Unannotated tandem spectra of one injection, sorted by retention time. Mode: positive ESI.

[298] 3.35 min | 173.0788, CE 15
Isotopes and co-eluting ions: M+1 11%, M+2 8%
data <- data.frame(mz = c(102.9194, 111.9817, 112.9548, 116.9319, 118.0657, 130.9699, 131.0355, 140.9100, 154.0356, 156.0633),
  intensity = c(411, 348, 1000, 348, 728, 380, 601, 506, 332, 348))

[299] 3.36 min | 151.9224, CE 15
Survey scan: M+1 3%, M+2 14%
data <- data.frame(mz = c(108.0796, 118.9667, 134.9421, 150.0502),
  intensity = c(404, 1000, 447, 596))

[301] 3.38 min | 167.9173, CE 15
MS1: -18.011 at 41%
data <- data.frame(mz = c(110.9601, 112.9567, 127.0381, 130.9689, 136.9361),
  intensity = c(889, 417, 1000, 472, 917))

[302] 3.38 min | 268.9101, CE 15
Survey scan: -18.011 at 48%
data <- data.frame(mz = c(112.9000, 112.9036, 116.9310, 121.1128, 123.8737, 124.0057, 132.9035, 135.0033, 136.9922, 140.9121, 141.1610, 144.8622, 144.8661, 145.1056, 149.9056, 155.8619, 159.9257, 167.9448, 170.8664, 171.8551, 182.9311, 184.8515, 189.8652, 192.8646, 194.8785, 204.8666, 208.8956, 210.8770, 215.0739, 227.1128, 228.8915, 234.1253, 251.8717),
  intensity = c(407, 338, 373, 431, 294, 804, 863, 588, 314, 510, 627, 157, 726, 373, 1000, 824, 471, 726, 274, 686, 545, 392, 372, 311, 726, 471, 412, 294, 804, 627, 431, 451, 412))

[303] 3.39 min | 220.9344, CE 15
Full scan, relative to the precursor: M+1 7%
data <- data.frame(mz = c(111.8917, 117.0709, 120.0670, 120.9524, 129.9070, 132.9061, 132.9173, 133.9138, 134.9192, 145.0457, 147.9094, 147.9161, 147.9825, 150.9168, 151.0870, 151.9269, 152.9230, 159.8967, 165.9179, 165.9243, 166.0669, 176.9651, 190.9297),
  intensity = c(124, 200, 217, 140, 217, 559, 249, 1000, 130, 179, 109, 132, 137, 148, 264, 349, 163, 140, 84, 312, 117, 109, 148))

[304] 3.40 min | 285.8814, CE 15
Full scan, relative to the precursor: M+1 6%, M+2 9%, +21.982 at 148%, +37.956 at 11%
data <- data.frame(mz = c(111.8777, 124.0388, 128.8704, 129.1708, 132.9041, 133.9081, 142.8698, 148.9189, 161.0266, 162.9385, 172.8577, 173.0653, 182.9019, 186.8723, 190.8331, 192.9841, 194.8423, 194.9228, 195.8808, 199.1288, 201.9003, 207.8806, 209.8742, 210.8734, 210.8836, 211.8680, 211.8741, 212.8658, 212.8766, 227.8769, 227.8867, 237.8794, 246.9007, 250.8986, 251.8721, 269.9055),
  intensity = c(73, 80, 87, 80, 203, 73, 77, 126, 93, 60, 93, 67, 63, 83, 167, 73, 66, 57, 60, 77, 73, 70, 1000, 190, 107, 67, 72, 137, 161, 77, 216, 67, 83, 393, 63, 67))

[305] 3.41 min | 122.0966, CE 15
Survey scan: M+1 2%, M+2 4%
data <- data.frame(mz = c(107.0698),
  intensity = c(1000))

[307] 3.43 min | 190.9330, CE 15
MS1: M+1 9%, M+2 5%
data <- data.frame(mz = c(105.0693, 107.0468, 107.0510, 117.0338, 117.0589, 120.0131, 131.8673, 132.9044, 133.9181, 135.0430, 145.0040, 145.1357, 146.0623, 147.1856, 150.9136, 152.1812, 162.9161, 165.0544, 168.9235, 174.8576, 176.0533, 176.0679),
  intensity = c(168, 471, 484, 176, 145, 107, 115, 542, 252, 1000, 107, 244, 168, 847, 678, 191, 290, 260, 221, 153, 160, 160))

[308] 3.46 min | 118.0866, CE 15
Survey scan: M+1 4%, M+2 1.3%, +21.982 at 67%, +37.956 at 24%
data <- data.frame(mz = c(118.0888),
  intensity = c(1000))

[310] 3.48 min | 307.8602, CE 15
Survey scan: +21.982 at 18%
data <- data.frame(mz = c(156.0782, 161.1218, 163.1126, 174.8786, 184.8857, 188.8806, 192.0819, 192.8687, 195.8899, 199.8344, 205.8501, 207.8808, 208.8881, 209.8742, 210.8804, 212.8687, 212.8871, 214.8630, 224.9444, 227.8807, 227.8861, 230.0074, 231.9917, 241.8644, 248.8307, 249.8300, 250.8259, 250.8952, 250.9022, 251.8727, 251.9009, 267.8520, 268.9138, 274.8307, 280.8817, 294.8142),
  intensity = c(50, 30, 43, 32, 50, 34, 27, 72, 34, 29, 38, 133, 35, 1000, 197, 146, 45, 63, 32, 133, 406, 30, 42, 32, 54, 34, 29, 119, 92, 30, 32, 27, 68, 40, 37, 27))

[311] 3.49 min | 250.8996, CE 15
data <- data.frame(mz = c(116.9076, 132.9012, 133.0310, 133.9140, 133.9242, 139.8657, 146.0613, 146.9163, 149.9037, 149.9077, 150.9079, 150.9133, 150.9180, 151.9047, 152.9100, 165.9374, 167.9170, 168.9151, 171.8583, 174.9186, 179.0587, 184.9329, 185.9314, 189.9355, 192.0506, 192.9311, 192.9812, 194.8988, 196.8947, 198.9332, 201.9288, 206.9731, 210.1022, 211.1077, 230.9985, 248.1098),
  intensity = c(170, 551, 333, 102, 116, 115, 170, 129, 308, 924, 206, 484, 276, 185, 204, 115, 1000, 190, 272, 340, 354, 129, 190, 102, 102, 326, 211, 150, 135, 170, 102, 102, 102, 102, 143, 333))

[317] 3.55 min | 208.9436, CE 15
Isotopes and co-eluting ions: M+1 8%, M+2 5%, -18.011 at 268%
data <- data.frame(mz = c(105.0330, 118.9202, 121.8674, 121.9917, 122.9724, 130.9098, 132.9017, 132.9067, 133.9056, 134.8924, 134.9039, 136.9044, 138.9606, 149.8579, 149.9064, 149.9110, 150.0903, 150.9136, 150.9182, 150.9620, 151.0385, 151.8977, 152.8865, 156.9736, 167.9138, 167.9225, 168.9236, 172.8864, 185.9272, 187.9248, 190.9310, 190.9347, 192.1529, 207.1261),
  intensity = c(39, 39, 45, 37, 55, 152, 674, 1000, 55, 42, 68, 50, 81, 60, 956, 377, 52, 179, 159, 123, 100, 52, 37, 39, 123, 183, 123, 65, 42, 39, 82, 41, 45, 210))

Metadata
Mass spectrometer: Waters SYNAPT G2-S
